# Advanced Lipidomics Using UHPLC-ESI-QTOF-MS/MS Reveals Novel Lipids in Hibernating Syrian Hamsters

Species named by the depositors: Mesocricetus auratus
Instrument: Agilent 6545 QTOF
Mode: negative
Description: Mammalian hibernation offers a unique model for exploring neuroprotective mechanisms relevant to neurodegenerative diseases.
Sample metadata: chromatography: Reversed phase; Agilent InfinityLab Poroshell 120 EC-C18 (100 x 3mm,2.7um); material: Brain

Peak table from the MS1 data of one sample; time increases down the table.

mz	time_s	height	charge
289.086	7	1.0e3	-
345.014	8	5.0e2	-
120.039	13	5.2e2	-
121.029	14	5.8e2	-
86.007	16	5.5e2	-
512.353	17	5.2e2	-
242.903	18	5.0e2	-
133.013	20	6.4e2	-
180.976	21	5.8e2	-
469.026	21	5.4e2	-
204.940	21	5.0e2	-
242.902	22	5.3e2	-
158.938	23	5.9e2	-
297.152	24	5.4e2	-
116.972	24	5.4e2	-
171.066	24	4.9e2	-
84.011	25	5.6e2	-
511.017	27	5.5e2	-
182.936	29	5.8e2	-
246.981	29	6.6e2	-
210.960	31	5.1e2	-
169.973	31	4.9e2	-
204.940	33	6.7e2	-
110.007	33	6.1e2	-
226.164	33	5.1e2	-
185.945	33	6.7e2	-
65.002	33	7.1e2	-
469.026	34	5.2e2	-
84.011	36	4.9e2	-
257.239	38	5.0e2	-
86.007	38	4.9e2	-
99.972	39	9.2e2	-
347.047	40	1.3e3	-
291.199	40	7.7e2	-
607.174	40	3.6e3	-
403.008	40	1.8e3	-
629.155	40	1.5e3	-
581.274	40	1.5e3	-
629.274	40	1.3e3	-
295.006	40	1.1e3	-
595.289	40	1.1e3	-
277.183	40	9.8e2	-
305.215	40	7.0e2	-
293.178	40	6.6e2	-
241.082	40	6.1e2	-
226.035	40	1.9e3	-
613.140	40	1.4e3	-
371.094	40	1.3e3	-
302.096	40	1.1e3	-
238.002	41	3.6e3	-
224.023	41	2.8e3	-
370.090	41	2.7e3	-
356.075	41	2.5e3	-
282.028	41	2.2e3	-
398.121	41	2.1e3	-
384.106	41	1.8e3	-
173.045	41	1.6e3	-
289.092	41	1.6e3	-
142.051	41	1.5e3	-
222.007	41	1.4e3	-
186.041	41	1.3e3	-
313.092	41	1.1e3	-
426.116	41	1.0e3	-
283.082	41	9.7e2	-
373.112	41	9.6e2	-
383.134	41	9.1e2	-
467.153	41	9.1e2	-
347.097	41	8.8e2	-
247.046	41	8.7e2	-
385.113	41	8.5e2	-
469.168	41	8.0e2	-
375.129	41	6.9e2	-
80.965	42	3.4e3	-
218.994	42	3.4e3	-
99.009	42	3.3e3	-
241.108	42	3.3e3	-
97.029	42	3.1e3	-
287.113	42	2.9e3	-
243.087	42	2.7e3	-
273.098	42	2.7e3	-
124.966	42	2.7e3	-
215.092	42	2.4e3	-
189.077	42	2.3e3	-
329.124	42	2.3e3	-
217.108	42	2.3e3	-
201.077	42	2.2e3	-
227.092	42	2.2e3	-
156.030	42	2.2e3	-
313.128	42	2.1e3	-
213.076	42	2.0e3	-
113.060	42	2.0e3	-
413.180	42	1.9e3	-
109.065	42	1.9e3	-
247.082	42	1.9e3	-
97.066	42	1.8e3	-
245.102	42	1.8e3	-
327.108	42	1.7e3	-
299.113	42	1.7e3	-
116.036	42	1.6e3	-
245.066	42	1.6e3	-
315.108	42	1.6e3	-
453.176	42	1.6e3	-
211.061	42	1.6e3	-
200.056	42	1.6e3	-
215.057	42	1.6e3	-
301.093	42	1.5e3	-
271.082	42	1.5e3	-
345.119	42	1.5e3	-
309.099	42	1.5e3	-
127.076	42	1.5e3	-
229.108	42	1.5e3	-
231.123	42	1.4e3	-
297.097	42	1.4e3	-
98.026	42	1.3e3	-
244.083	42	1.3e3	-
185.045	42	1.3e3	-
199.061	42	1.3e3	-
347.134	42	1.3e3	-
241.073	42	1.2e3	-
343.101	42	1.1e3	-
319.103	42	1.1e3	-
471.187	42	1.1e3	-
343.138	42	1.0e3	-
357.117	42	1.0e3	-
69.035	42	9.8e2	-
323.109	42	9.6e2	-
369.154	42	9.6e2	-
399.129	42	9.3e2	-
339.109	42	9.3e2	-
260.077	42	9.3e2	-
317.089	42	9.2e2	-
367.139	42	9.0e2	-
359.134	42	9.0e2	-
261.065	42	8.4e2	-
387.127	42	8.3e2	-
73.029	42	8.0e2	-
371.134	42	7.0e2	-
144.066	44	3.6e3	-
229.071	44	3.5e3	-
257.102	44	3.5e3	-
185.081	44	3.2e3	-
110.985	44	3.2e3	-
1010.025	44	3.2e3	-
145.014	44	3.2e3	-
93.034	44	3.0e3	-
259.118	44	2.9e3	-
275.112	44	2.9e3	-
129.055	44	2.8e3	-
182.045	44	2.8e3	-
255.087	44	2.6e3	-
71.014	44	2.5e3	-
125.061	44	2.4e3	-
439.196	44	2.2e3	-
125.024	44	2.1e3	-
269.102	44	2.0e3	-
159.030	44	1.9e3	-
421.185	44	1.9e3	-
397.186	44	1.9e3	-
126.002	44	1.9e3	-
271.118	44	1.9e3	-
331.139	44	1.8e3	-
139.076	44	1.8e3	-
437.181	44	1.8e3	-
109.029	44	1.7e3	-
127.040	44	1.7e3	-
157.050	44	1.7e3	-
171.066	44	1.6e3	-
158.082	44	1.6e3	-
419.170	44	1.5e3	-
143.035	44	1.5e3	-
311.113	44	1.5e3	-
315.144	44	1.5e3	-
108.045	44	1.5e3	-
455.192	44	1.5e3	-
197.082	44	1.4e3	-
415.197	44	1.4e3	-
172.062	44	1.3e3	-
423.200	44	1.3e3	-
214.048	44	1.3e3	-
186.078	44	1.1e3	-
225.077	44	1.1e3	-
261.133	44	1.1e3	-
247.119	44	1.1e3	-
170.046	44	9.9e2	-
111.081	44	9.8e2	-
385.151	44	9.7e2	-
126.057	44	9.6e2	-
435.163	44	8.8e2	-
355.139	44	7.1e2	-
161.097	44	6.6e2	-
101.024	45	3.5e3	-
137.024	45	2.7e3	-
103.040	45	2.1e3	-
43.019	45	2.1e3	-
171.028	45	2.0e3	-
68.996	45	1.9e3	-
169.050	45	1.7e3	-
168.028	45	1.4e3	-
283.117	45	1.3e3	-
232.046	45	1.1e3	-
85.066	45	1.1e3	-
100.041	45	1.1e3	-
130.992	45	7.9e2	-
187.097	46	2.8e3	-
131.071	46	2.4e3	-
143.071	46	1.7e3	-
325.127	46	1.7e3	-
317.136	46	9.6e2	-
200.129	47	3.4e3	-
143.107	47	2.8e3	-
157.087	47	2.7e3	-
239.091	47	2.0e3	-
108.021	47	2.0e3	-
139.040	47	1.8e3	-
155.071	47	1.8e3	-
175.097	47	1.5e3	-
164.039	47	1.5e3	-
245.139	47	1.5e3	-
253.107	47	1.2e3	-
251.092	47	1.0e3	-
44.999	47	9.4e2	-
351.144	47	9.3e2	-
401.217	47	8.7e2	-
207.066	47	8.6e2	-
250.075	47	7.9e2	-
280.983	47	7.3e2	-
115.020	48	3.4e3	-
165.056	48	3.3e3	-
201.113	48	2.2e3	-
141.055	48	2.1e3	-
277.108	48	2.0e3	-
295.118	48	1.9e3	-
167.071	48	1.9e3	-
123.045	48	1.8e3	-
385.222	48	1.7e3	-
205.052	48	1.6e3	-
107.050	48	1.6e3	-
149.061	48	1.5e3	-
95.050	48	1.5e3	-
211.097	48	1.5e3	-
193.087	48	1.5e3	-
151.076	48	1.5e3	-
153.055	48	1.4e3	-
209.081	48	1.3e3	-
183.066	48	1.3e3	-
301.129	48	1.2e3	-
191.071	48	1.2e3	-
163.076	48	1.1e3	-
81.035	48	1.0e3	-
237.077	48	1.0e3	-
135.081	48	9.4e2	-
263.092	48	9.2e2	-
212.092	48	8.6e2	-
247.097	48	8.6e2	-
417.211	48	7.1e2	-
151.113	49	3.5e3	-
127.113	49	3.5e3	-
223.097	49	3.0e3	-
177.091	49	2.9e3	-
235.097	49	2.7e3	1
141.092	49	2.5e3	-
249.112	49	2.4e3	-
213.113	49	2.2e3	-
139.113	49	2.1e3	-
137.060	49	2.1e3	-
121.065	49	2.0e3	-
279.123	49	2.0e3	1
221.082	49	1.9e3	-
399.201	49	1.8e3	-
233.117	49	1.8e3	-
253.083	49	1.7e3	-
113.097	49	1.6e3	-
123.081	49	1.5e3	-
181.086	49	1.5e3	-
405.190	49	1.4e3	-
231.103	49	1.4e3	-
84.012	49	1.3e3	-
205.086	49	1.3e3	-
407.206	49	1.3e3	-
267.124	49	1.3e3	-
265.106	49	1.2e3	-
562.242	49	1.2e3	-
65.002	49	1.2e3	-
99.023	49	1.2e3	-
261.112	49	1.2e3	-
137.097	49	1.0e3	-
189.092	49	9.9e2	-
167.970	49	7.9e2	-
353.160	49	7.5e2	-
580.251	49	7.3e2	-
399.162	49	7.0e2	-
393.188	49	5.7e2	-
429.209	49	5.3e2	-
369.228	50	3.6e3	-
228.160	50	3.2e3	-
121.029	50	2.8e3	-
343.212	50	2.7e3	-
393.227	50	2.5e3	1
179.107	50	2.3e3	-
345.169	50	2.2e3	-
221.118	50	2.2e3	-
395.243	50	2.0e3	-
215.128	50	1.5e3	-
411.238	50	1.5e3	-
297.134	50	1.5e3	-
251.128	50	1.5e3	-
144.045	50	1.5e3	-
239.128	50	1.5e3	-
427.232	50	1.4e3	-
165.128	50	1.1e3	-
425.216	50	9.7e2	-
437.218	50	9.3e2	-
564.257	50	9.2e2	-
411.200	50	8.9e2	-
177.128	50	8.1e2	-
168.042	50	7.8e2	-
205.123	50	7.3e2	-
443.228	50	7.1e2	-
455.228	50	6.9e2	-
590.274	50	6.8e2	-
427.200	50	6.5e2	-
271.155	50	6.3e2	-
469.243	50	5.9e2	-
357.156	50	5.7e2	-
153.128	51	3.1e3	-
227.128	51	2.8e3	-
83.014	51	2.7e3	-
214.145	51	2.6e3	-
263.129	51	1.9e3	-
265.145	51	1.8e3	-
299.150	51	1.8e3	-
235.133	51	1.7e3	-
167.107	51	1.7e3	-
409.222	51	1.6e3	-
267.159	51	1.5e3	-
341.197	51	1.5e3	-
253.144	51	1.5e3	-
361.222	51	1.3e3	-
269.139	51	1.2e3	-
548.263	51	1.1e3	-
301.202	51	1.1e3	-
219.102	51	1.1e3	-
395.206	51	1.0e3	-
546.248	51	9.4e2	-
413.215	51	9.2e2	-
209.154	51	8.8e2	-
255.160	51	7.9e2	-
457.244	51	7.7e2	-
193.123	51	7.7e2	-
355.211	51	7.3e2	-
317.161	51	7.1e2	-
451.233	51	7.1e2	-
574.279	51	7.1e2	-
269.175	51	7.1e2	-
321.170	51	7.0e2	-
550.275	51	6.8e2	-
301.167	51	6.7e2	-
181.123	52	3.1e3	-
209.118	52	2.8e3	-
391.211	52	2.5e3	1
256.155	52	2.4e3	-
281.139	52	2.3e3	-
283.191	52	2.1e3	-
343.175	52	1.9e3	-
323.186	52	1.9e3	-
92.026	52	1.8e3	-
191.108	52	1.8e3	-
141.129	52	1.7e3	-
341.160	52	1.6e3	-
387.193	52	1.6e3	1
379.212	52	1.5e3	-
199.098	52	1.5e3	-
283.154	52	1.5e3	-
241.144	52	1.5e3	-
158.975	52	1.3e3	-
217.144	52	1.2e3	-
373.195	52	1.2e3	-
313.200	52	1.0e3	-
439.233	52	9.4e2	-
299.186	52	9.3e2	-
255.123	52	9.3e2	-
359.171	52	9.3e2	-
423.239	52	6.1e2	-
576.293	52	6.0e2	-
303.145	53	3.3e3	-
242.176	53	3.1e3	-
199.133	53	2.9e3	-
155.108	53	2.5e3	-
285.134	53	2.3e3	-
526.277	53	1.7e3	1
510.282	53	1.6e3	-
377.232	53	1.5e3	-
237.112	53	1.4e3	-
315.195	53	1.4e3	-
223.134	53	1.3e3	-
542.273	53	1.2e3	-
163.112	53	1.2e3	-
99.925	53	8.8e2	-
309.171	53	8.5e2	-
441.249	53	8.4e2	-
